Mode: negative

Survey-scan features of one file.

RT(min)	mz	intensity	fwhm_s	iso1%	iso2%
8.74	137.012	4.2e1	32	-	-
8.74	162.984	2.1e1	9	-	-
8.76	144.927	3.0e1	13	-	-
8.76	174.886	1.2e1	3	-	-
8.76	112.989	9.1e0	3	-	-
8.78	145.933	2.3e1	4	-	-
8.79	162.988	1.8e1	5	-	-
8.79	125.881	8.2e0	8	-	-
8.80	125.934	2.2e1	17	-	-
8.80	216.853	1.3e1	7	-	-
8.80	118.995	1.0e1	6	-	-
8.80	123.909	7.1e0	5	-	-
8.84	115.922	5.0e1	6	-	-
8.84	126.936	9.0e0	4	-	-
8.85	100.935	3.8e1	14	-	-
8.85	114.941	1.5e1	7	-	-
8.85	135.909	1.0e1	6	-	-
8.85	206.980	2.6e1	5	-	-
8.85	162.991	1.5e1	4	-	-
8.87	134.996	1.7e1	2	-	-
8.88	172.876	1.1e1	4	-	-
8.89	134.899	1.0e1	13	-	-
8.90	146.944	2.4e1	5	-	-
8.90	173.877	1.9e1	6	-	-
8.90	112.987	1.1e1	5	-	-
8.91	183.018	1.4e1	8	-	-
8.92	102.951	3.7e1	22	-	-
8.93	206.977	2.9e1	32	-	-
8.93	135.905	9.3e0	4	-	-
8.94	114.936	1.1e1	5	-	-
8.94	118.998	9.1e0	14	-	-
8.94	659.018	7.9e0	5	-	-
8.95	178.982	1.4e1	7	-	-
8.96	262.861	9.1e0	3	-	-
8.96	647.013	3.8e1	3	-	-
8.96	676.027	1.9e1	4	-	-
8.97	520.064	1.3e1	5	-	-
8.97	118.931	1.0e1	6	-	-
8.97	110.950	7.1e0	6	-	-
8.99	146.939	1.9e1	4	-	-
8.99	183.021	1.6e1	6	-	-
8.99	134.991	1.3e1	6	-	-
9.00	680.043	8.1e0	7	-	-
9.01	368.975	8.1e0	5	-	-
9.01	171.934	6.4e0	7	-	-
9.02	469.775	6.3e0	7	-	-
9.04	145.932	2.4e1	12	-	-
9.04	127.942	1.2e1	5	-	-
9.06	112.986	1.3e1	4	-	-
9.06	677.014	7.7e0	4	-	-
9.06	190.934	1.3e1	6	-	-
9.07	137.010	3.7e1	3	-	-
9.08	199.850	6.4e0	5	-	-
9.09	236.111	5.0e1	8	-	-
9.09	447.136	8.1e0	5	-	-
9.10	236.108	5.2e1	5	-	-
9.10	438.111	1.7e1	5	-	-
9.10	352.862	9.1e0	3	-	-
9.11	102.951	3.3e1	7	-	-
9.12	187.854	1.4e1	4	-	-
9.12	162.987	1.6e1	9	-	-
9.13	118.937	8.1e0	4	-	-
9.14	144.929	3.3e1	5	-	-
9.14	648.019	1.0e1	5	-	-
9.15	137.014	3.6e1	9	-	-
9.15	556.029	1.4e1	4	-	-
9.15	165.905	7.1e0	6	-	-
9.16	112.985	1.4e1	3	-	-
9.16	172.864	1.2e1	5	-	-
9.18	352.856	7.1e0	4	-	-
9.19	101.937	1.4e1	9	-	-
9.19	174.876	1.3e1	4	-	-
9.19	678.020	8.1e0	6	-	-
9.20	118.996	9.1e0	7	-	-
9.22	647.011	1.6e1	4	-	-
9.23	144.927	4.2e1	6	-	-
9.23	183.016	1.3e1	3	-	-
9.23	118.991	1.0e1	4	-	-
9.23	217.865	1.2e1	4	-	-
9.27	178.980	1.3e1	11	-	-
9.28	103.924	2.1e1	27	-	-
9.28	174.880	1.9e1	6	-	-
9.28	173.880	1.4e1	6	-	-
9.28	216.853	1.2e1	3	-	-
9.29	183.019	1.1e1	6	-	-
9.29	142.939	7.6e0	3	-	-
9.31	118.995	1.2e1	5	-	-
9.31	143.990	7.1e0	5	-	-
9.32	117.933	2.6e1	6	-	-
9.32	218.871	1.8e1	8	-	-
9.32	173.941	6.9e0	5	-	-
9.33	647.025	1.7e1	5	-	-
9.34	531.102	4.8e1	7	-	-
9.34	145.933	2.6e1	24	-	-
9.34	502.096	1.0e1	3	-	-
9.35	162.985	1.8e1	6	-	-
9.37	178.981	1.6e1	4	-	-
9.39	171.879	9.1e0	6	-	-
9.40	117.930	2.7e1	3	-	-
9.40	134.898	1.0e1	5	-	-
9.41	236.114	2.9e1	5	-	-
9.43	183.020	1.5e1	7	-	-
9.44	146.940	1.8e1	3	-	-
9.44	103.926	1.7e1	11	-	-
9.44	272.799	8.1e0	7	-	-
9.45	236.107	2.7e1	4	-	-
9.45	262.872	1.6e1	4	-	-
9.45	118.927	1.2e1	2	-	-
9.45	114.937	2.4e1	4	-	-
9.46	206.976	3.0e1	9	-	-
9.46	134.992	1.7e1	28	-	-
9.46	178.983	1.6e1	7	-	-
9.49	368.984	5.4e1	6	-	-
9.49	134.996	1.4e1	6	-	-
9.49	134.901	1.4e1	4	-	-
9.49	287.780	7.1e0	6	-	-
9.49	187.979	7.1e0	4	-	-
9.50	135.906	1.0e1	7	-	-
9.51	101.939	1.7e1	8	-	-
9.51	112.988	1.0e1	4	-	-
9.52	144.926	3.2e1	18	-	-
9.53	368.979	4.2e1	11	-	-
9.53	154.946	8.1e0	7	-	-
9.53	126.932	6.8e0	8	-	-
9.54	125.932	2.9e1	27	-	-
9.54	262.866	1.5e1	4	-	-
9.54	216.866	1.1e1	4	-	-
9.56	137.011	3.6e1	48	-	-
9.56	174.880	1.8e1	7	-	-
9.56	172.870	1.2e1	9	-	-
9.58	218.871	1.4e1	5	-	-
9.59	206.973	2.6e1	6	-	-
9.59	173.873	1.6e1	3	-	-
9.60	125.934	2.2e1	4	-	-
9.61	126.939	9.1e0	5	-	-
9.61	171.939	8.1e0	6	-	-
9.61	102.950	3.9e1	7	-	-
9.61	174.876	2.0e1	4	-	-
9.62	118.996	1.1e1	6	-	-
9.63	143.991	9.1e0	7	-	-
9.64	146.942	2.2e1	16	-	-
9.64	198.879	1.0e1	4	-	-
9.65	100.936	5.0e1	56	-	-
9.66	199.858	1.6e1	4	-	-
9.66	125.879	1.1e1	4	-	-
9.67	114.941	1.7e1	4	-	-
9.67	119.000	8.1e0	4	-	-
9.67	235.932	9.1e0	8	-	-
9.69	206.978	3.0e1	22	-	-
9.69	127.932	8.1e0	12	-	-
9.72	218.874	1.4e1	4	-	-
9.72	112.987	1.4e1	9	-	-
9.72	178.982	1.4e1	5	-	-
9.72	118.932	9.0e0	5	-	-
9.73	187.977	8.1e0	4	-	-
9.76	101.930	1.4e1	4	-	-
9.76	168.997	1.0e1	6	-	-
9.77	144.933	2.1e1	3	-	-
9.78	183.015	1.1e1	4	-	-
9.78	134.990	1.6e1	12	-	-
9.79	117.931	2.9e1	8	-	-
9.79	118.997	1.0e1	2	-	-
9.80	102.951	3.9e1	38	-	-
9.80	103.924	2.3e1	23	-	-
9.80	114.938	1.8e1	9	-	-
9.83	187.987	1.0e1	5	-	-
9.83	531.284	5.7e1	6	-	-
9.83	249.189	3.8e1	11	-	-
9.83	168.992	8.8e0	3	-	-
9.84	101.946	1.1e1	5	-	-
9.85	485.284	5.5e1	7	-	-
9.85	368.985	3.9e1	16	-	-
9.85	190.937	1.1e1	7	-	-
9.86	378.777	7.1e0	4	-	-
9.88	144.931	3.8e1	4	-	-
9.88	216.859	9.1e0	3	-	-
9.89	118.999	1.2e1	10	-	-
9.89	102.951	3.7e1	17	-	-
9.89	218.871	1.4e1	5	-	-
9.90	101.940	1.9e1	4	-	-
9.90	187.980	9.1e0	5	-	-
9.91	253.091	6.5e0	4	-	-
9.92	172.865	1.0e1	5	-	-
9.93	173.873	2.2e1	9	-	-
9.93	171.880	1.0e1	4	-	-
9.94	112.987	9.1e0	6	-	-
9.95	112.991	8.1e0	11	-	-
9.96	144.928	2.9e1	4	-	-
9.96	110.945	7.5e0	4	-	-
9.97	154.943	1.0e1	4	-	-
9.97	135.904	8.6e0	4	-	-
9.98	137.014	3.4e1	4	-	-
9.98	146.941	2.6e1	17	-	-
10.00	183.020	1.5e1	7	-	-
10.00	134.995	1.2e1	7	-	-
10.01	621.279	1.2e1	3	-	-
10.03	144.924	4.9e1	5	-	-
10.03	187.861	1.4e1	7	-	-
10.05	173.874	1.7e1	4	-	-
10.05	352.861	7.1e0	3	-	-
